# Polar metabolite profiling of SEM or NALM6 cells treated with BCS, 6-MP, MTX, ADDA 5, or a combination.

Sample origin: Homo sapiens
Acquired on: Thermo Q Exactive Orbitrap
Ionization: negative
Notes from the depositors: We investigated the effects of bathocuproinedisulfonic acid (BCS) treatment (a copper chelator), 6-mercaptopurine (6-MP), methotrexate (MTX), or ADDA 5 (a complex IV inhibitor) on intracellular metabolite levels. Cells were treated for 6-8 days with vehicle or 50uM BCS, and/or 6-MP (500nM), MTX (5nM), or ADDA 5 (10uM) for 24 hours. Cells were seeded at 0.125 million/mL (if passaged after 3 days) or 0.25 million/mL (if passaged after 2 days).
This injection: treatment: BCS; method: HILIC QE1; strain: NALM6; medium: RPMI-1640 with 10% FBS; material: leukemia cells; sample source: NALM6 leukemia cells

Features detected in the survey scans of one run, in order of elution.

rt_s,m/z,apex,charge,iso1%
523,89.025,4.8e6,-,-
523,123.999,4.7e6,1,8
523,367.052,4.6e6,1,14
523,381.982,4.1e6,1,14
523,566.980,3.8e6,1,19
523,277.057,3.1e6,1,12
523,375.038,3.0e6,1,16
523,413.067,2.9e6,1,24
523,78.959,2.5e6,-,-
523,309.019,2.3e6,-,-
523,320.063,2.2e6,-,-
523,88.988,2.0e6,-,-
523,291.084,1.8e6,1,13
523,382.966,1.7e6,-,-
523,192.988,1.6e6,-,-
523,335.017,1.5e6,1,12
523,327.048,1.4e6,1,19
523,371.020,1.2e6,-,-
523,302.052,1.1e6,-,-
523,321.047,1.1e6,-,-
523,336.071,1.1e6,-,-
523,385.016,1.1e6,1,21
523,72.993,1.1e6,-,-
523,319.031,1.1e6,1,12
523,248.984,1.1e6,-,-
523,294.084,1.0e6,-,-
523,137.036,1.0e6,-,-
523,259.058,9.7e5,-,-
523,212.963,9.3e5,-,-
523,85.005,9.2e5,-,-
523,290.991,9.2e5,-,-
523,251.024,8.9e5,-,-
523,386.980,8.6e5,-,-
523,457.057,8.3e5,1,28
523,124.040,8.3e5,-,-
523,499.062,8.2e5,-,-
523,319.078,8.1e5,1,5
523,411.051,7.9e5,1,5
523,118.051,7.6e5,-,-
523,193.062,7.6e5,-,-
523,511.974,7.6e5,1,4
523,168.984,7.4e5,-,-
523,136.033,7.3e5,-,-
523,151.051,7.0e5,-,-
523,563.949,7.0e5,1,7
523,207.015,6.9e5,-,-
523,292.068,6.9e5,-,-
523,379.033,6.8e5,-,-
523,534.960,6.7e5,1,37
523,185.987,6.4e5,-,-
523,199.025,6.3e5,-,-
523,76.970,6.3e5,-,-
523,118.999,6.2e5,-,-
523,167.005,6.2e5,-,-
523,377.018,6.0e5,-,-
523,276.988,6.0e5,-,-
523,179.046,6.0e5,-,-
523,350.976,5.9e5,-,-
523,181.062,5.9e5,-,-
523,145.062,5.9e5,-,-
523,244.059,5.9e5,-,-
523,294.994,5.7e5,-,-
523,123.057,5.7e5,-,-
523,335.044,5.6e5,-,-
523,426.938,5.6e5,1,6
523,261.062,5.4e5,-,-
523,361.021,5.0e5,-,-
523,225.052,5.0e5,-,-
523,245.031,4.9e5,-,-
523,607.940,4.8e5,-,-
523,293.052,4.8e5,-,-
523,365.054,4.6e5,-,-
523,341.026,4.6e5,-,-
523,325.998,4.5e5,-,-
523,172.062,4.5e5,-,-
523,374.086,4.4e5,-,-
523,291.009,4.3e5,-,-
523,291.975,4.3e5,-,-
523,333.028,4.2e5,-,-
523,229.036,4.2e5,-,-
523,260.993,4.2e5,-,-
523,155.035,4.1e5,-,-
527,169.992,3.9e6,-,-
527,106.996,3.8e6,-,-
527,154.999,3.6e6,-,-
527,96.970,2.4e6,-,-
527,274.057,2.0e6,1,12
527,275.041,2.0e6,1,12
527,112.988,1.8e6,-,-
527,80.965,1.8e6,-,-
527,136.041,1.8e6,-,-
527,160.041,1.4e6,-,-
527,248.078,1.2e6,-,-
527,161.009,1.0e6,-,-
527,245.972,1.0e6,-,-
527,138.986,1.0e6,-,-
527,129.031,8.4e5,-,-
527,110.991,7.7e5,-,-
527,407.028,7.6e5,-,-
527,113.025,7.1e5,-,-
527,511.974,7.1e5,-,-
527,213.002,7.1e5,-,-
527,130.015,6.9e5,-,-
527,212.057,6.6e5,-,-
527,259.978,6.4e5,-,-
527,123.009,6.3e5,-,-
527,172.025,6.2e5,-,-
527,125.024,5.7e5,-,-
527,293.176,5.7e5,1,6
527,86.025,5.6e5,-,-
527,567.982,5.3e5,-,-
527,83.025,5.3e5,-,-
527,183.013,4.9e5,-,-
527,607.940,4.7e5,-,-
527,229.987,4.6e5,-,-
527,230.067,4.5e5,-,-
527,131.035,4.4e5,-,-
527,138.002,4.1e5,-,-
527,193.008,4.1e5,-,-
528,458.041,1.0e6,-,-
528,409.099,1.0e6,1,22
528,127.004,5.0e6,-,-
528,248.969,1.8e6,1,14
528,190.036,1.5e6,-,-
528,366.971,1.4e6,1,15
528,305.052,1.4e6,-,-
528,122.025,1.3e6,-,-
528,249.062,1.2e6,-,-
528,152.989,1.1e6,-,-
528,255.233,1.1e6,1,22
528,365.084,9.7e5,-,-
528,189.052,9.6e5,-,-
528,144.030,8.5e5,-,-
528,134.047,8.4e5,-,-
528,153.031,7.3e5,-,-
528,152.036,7.2e5,-,-
528,170.010,6.9e5,-,-
528,141.019,6.7e5,-,-
528,336.106,6.1e5,1,4
528,276.073,6.0e5,-,-
528,337.056,5.4e5,-,-
528,275.014,5.1e5,-,-
528,267.073,4.8e5,-,-
528,197.996,4.8e5,-,-
528,121.030,4.5e5,-,-
528,102.020,4.5e5,-,-
528,162.041,4.3e5,-,-
528,226.018,4.2e5,-,-
528,137.025,4.1e5,-,-
533,126.020,1.9e6,-,-
533,212.075,5.1e5,-,-
535,408.048,6.6e6,-,-
535,390.037,5.6e6,-,-
535,383.048,5.1e6,-,-
535,401.058,5.1e6,-,-
535,313.045,3.2e6,1,9
535,381.045,2.6e6,1,7
535,426.058,2.2e6,-,-
535,606.076,2.2e6,1,20
535,375.038,1.7e6,1,12
535,385.063,1.7e6,-,-
535,425.004,1.6e6,1,17
535,347.043,1.4e6,-,-
535,339.057,1.3e6,1,24
535,365.054,1.3e6,-,-
535,531.987,1.3e6,-,-
535,382.966,1.3e6,1,2
535,256.023,1.1e6,-,-
535,318.095,1.0e6,1,2
535,258.039,9.8e5,-,-
535,457.057,8.8e5,-,-
535,265.057,7.8e5,-,-
535,423.040,7.7e5,-,-
535,364.070,7.4e5,-,-
535,369.004,7.1e5,-,-
535,337.042,6.6e5,-,-
535,368.055,6.5e5,1,25
535,346.057,6.1e5,-,-
535,382.080,6.0e5,-,-
535,276.988,5.5e5,-,-
535,534.959,5.4e5,-,-
535,302.534,5.2e5,-,-
535,323.015,5.0e5,-,-
535,232.047,4.8e5,-,-
535,263.041,4.6e5,-,-
535,607.940,4.5e5,-,-
535,202.036,4.5e5,-,-
535,359.063,4.4e5,-,-
535,395.028,4.3e5,-,-
535,295.970,4.2e5,-,-
538,146.022,3.5e6,-,-
538,144.007,2.8e6,-,-
538,189.004,1.2e6,-,-
538,128.012,1.1e6,-,-
538,153.991,4.5e5,-,-
539,99.009,6.5e6,-,-
539,257.982,3.0e6,-,-
539,367.052,2.3e6,-,-
539,258.039,9.8e5,-,-
539,165.060,8.1e5,-,-
539,129.014,5.4e5,-,-
546,89.025,5.7e6,-,-
546,426.058,5.1e6,-,-
546,306.986,4.6e6,1,11
546,71.014,4.6e6,-,-
546,367.052,3.6e6,1,12
546,257.982,3.5e6,-,-
546,110.025,3.2e6,-,-
546,425.004,3.2e6,1,16
546,363.034,2.5e6,-,-
546,361.019,2.2e6,-,-
546,385.063,2.0e6,1,11
546,73.030,2.0e6,-,-
546,161.009,1.7e6,-,-
546,423.040,1.7e6,-,-
546,443.014,1.5e6,-,-
546,302.052,1.5e6,1,12
546,599.021,1.4e6,1,18
546,341.073,1.3e6,1,10
546,277.057,1.2e6,-,-
546,441.051,1.2e6,-,-
546,405.030,1.2e6,-,-
546,617.031,1.1e6,1,20
546,217.016,1.1e6,-,-
546,166.015,9.5e5,-,-
546,320.063,9.1e5,-,-
546,275.041,9.0e5,-,-
546,341.955,8.6e5,-,-
546,114.020,8.5e5,-,-
546,502.981,8.5e5,1,25
546,249.062,7.7e5,-,-
546,379.029,7.5e5,-,-
546,253.050,6.8e5,-,-
546,116.035,6.8e5,-,-
546,337.042,6.7e5,-,-
546,321.047,6.4e5,-,-
546,303.036,6.2e5,1,21
546,259.985,6.2e5,-,-
546,586.993,6.2e5,-,-
546,613.141,6.0e5,-,-
546,157.014,5.7e5,-,-
546,481.041,5.6e5,-,-
546,230.067,5.2e5,-,-
546,601.072,5.2e5,-,-
546,256.047,4.9e5,-,-
546,319.048,4.2e5,-,-
546,335.062,4.0e5,-,-
547,343.029,8.6e5,1,7
547,281.028,8.1e5,-,-
547,361.039,6.5e5,-,-
547,251.018,4.8e5,-,-
547,291.084,4.5e5,-,-
547,255.233,1.0e6,1,16
547,128.007,6.8e5,-,-
547,172.025,6.2e5,-,-
547,142.015,4.7e5,-,-
549,146.022,4.7e6,-,-
549,174.017,2.5e6,-,-
549,144.007,2.4e6,-,-
552,306.986,4.4e6,-,-
552,339.960,4.0e6,-,-
552,347.041,3.8e6,-,-
552,257.982,3.0e6,1,15
552,367.052,2.2e6,-,-
552,341.975,2.2e6,-,-
552,294.084,1.8e6,-,-
552,411.048,1.5e6,1,21
552,366.068,1.5e6,-,-
552,406.032,1.4e6,-,-
552,302.052,1.3e6,-,-
552,277.057,1.1e6,-,-
552,320.063,1.1e6,1,11
552,183.007,1.1e6,-,-
552,343.029,9.2e5,-,-
552,174.013,7.1e5,-,-
552,277.018,5.9e5,-,-
552,276.073,5.4e5,-,-
552,256.047,4.5e5,-,-
552,350.976,4.3e5,-,-
552,319.049,4.3e5,-,-
556,347.041,6.8e6,1,10
556,390.037,5.9e6,-,-
556,306.986,3.9e6,-,-
556,426.058,3.7e6,-,-
556,257.982,3.6e6,-,-
556,539.068,2.2e6,1,16
556,294.084,1.9e6,-,-
556,426.023,1.7e6,-,-
556,367.052,1.6e6,-,-
556,366.068,1.5e6,1,17
556,425.005,1.4e6,-,-
556,423.040,1.4e6,-,-
556,399.042,1.2e6,-,-
556,277.018,1.2e6,-,-
556,405.029,1.1e6,-,-
556,277.057,1.0e6,-,-
556,440.999,9.6e5,1,21
556,417.053,9.0e5,-,-
556,281.028,8.5e5,-,-
556,441.050,8.3e5,1,16
556,343.029,8.3e5,-,-
556,599.021,8.2e5,-,-
556,385.063,7.8e5,1,23
556,341.073,7.7e5,-,-
556,557.079,7.7e5,-,-
556,361.040,7.7e5,-,-
556,555.063,6.5e5,-,-
556,365.084,5.3e5,-,-
556,321.047,5.3e5,-,-
556,504.010,5.3e5,1,27
556,502.981,5.1e5,-,-
556,259.985,4.9e5,-,-
556,377.035,4.8e5,-,-
556,303.036,4.8e5,-,-
556,251.018,4.6e5,-,-
556,291.084,4.1e5,-,-
556,606.075,4.0e5,1,35
556,337.042,4.0e5,-,-
558,382.064,6.7e5,1,14
558,338.073,5.3e5,-,-
559,128.012,4.9e5,-,-
560,383.048,6.4e6,1,13
560,417.053,9.7e5,1,12
562,83.014,5.8e6,-,-
562,71.014,2.8e6,-,-
562,89.025,2.7e6,-,-
562,161.009,1.4e6,-,-
562,80.965,1.3e6,-,-
562,131.024,9.8e5,-,-
562,210.034,9.8e5,-,-
562,72.993,8.8e5,-,-
562,112.988,8.2e5,-,-
562,165.029,6.9e5,-,-
562,116.983,5.3e5,-,-
562,76.970,5.1e5,-,-
562,288.997,5.0e5,-,-
562,100.012,4.8e5,-,-
563,399.043,1.6e6,1,19
564,306.986,5.2e6,1,16
564,424.043,5.0e6,-,-
564,415.038,4.4e6,1,10
564,257.982,3.9e6,1,13
564,245.972,3.8e6,1,9
564,408.047,3.7e6,-,-
564,347.041,3.5e6,-,-
564,100.041,3.2e6,-,-
564,426.955,3.1e6,1,15
564,106.996,2.8e6,-,-
564,390.037,2.8e6,-,-
564,302.052,2.7e6,1,11
564,228.997,2.5e6,-,-
564,294.084,2.5e6,1,10
564,229.012,2.4e6,1,10
564,123.999,2.1e6,-,-
564,164.057,2.0e6,-,-
564,88.988,1.8e6,-,-
564,171.007,1.7e6,-,-
564,126.020,1.7e6,-,-
564,366.069,1.5e6,-,-
564,184.025,1.3e6,-,-
564,88.004,1.3e6,-,-
564,437.019,1.3e6,1,11
564,426.023,1.3e6,-,-
564,440.999,1.2e6,-,-
564,367.052,1.2e6,1,14
564,341.975,1.1e6,-,-
564,335.017,1.1e6,-,-
564,277.057,1.0e6,1,15
564,129.030,1.0e6,-,-
564,190.036,9.5e5,-,-
564,320.063,9.5e5,-,-
564,140.035,9.3e5,-,-
564,255.234,9.3e5,1,20
564,382.966,9.2e5,-,-
564,170.046,9.0e5,-,-
564,138.986,8.9e5,-,-
564,152.981,8.9e5,-,-
564,379.033,8.8e5,-,-
564,189.021,8.2e5,-,-
564,438.983,7.9e5,1,22
564,421.025,7.7e5,-,-
564,339.057,7.6e5,-,-
564,341.073,7.5e5,-,-
564,437.035,7.4e5,1,2
564,381.982,7.4e5,-,-
564,365.085,7.1e5,-,-
564,116.035,6.9e5,-,-
564,166.044,6.8e5,-,-
564,602.988,6.7e5,-,-
564,193.035,6.6e5,-,-
564,98.025,6.5e5,-,-
564,363.038,6.4e5,-,-
564,555.063,6.2e5,1,22
564,482.083,6.1e5,-,-
564,233.011,6.1e5,-,-
564,114.020,6.0e5,-,-
564,520.005,5.9e5,-,-
564,152.035,5.9e5,-,-
564,151.051,5.9e5,-,-
564,177.031,5.7e5,-,-
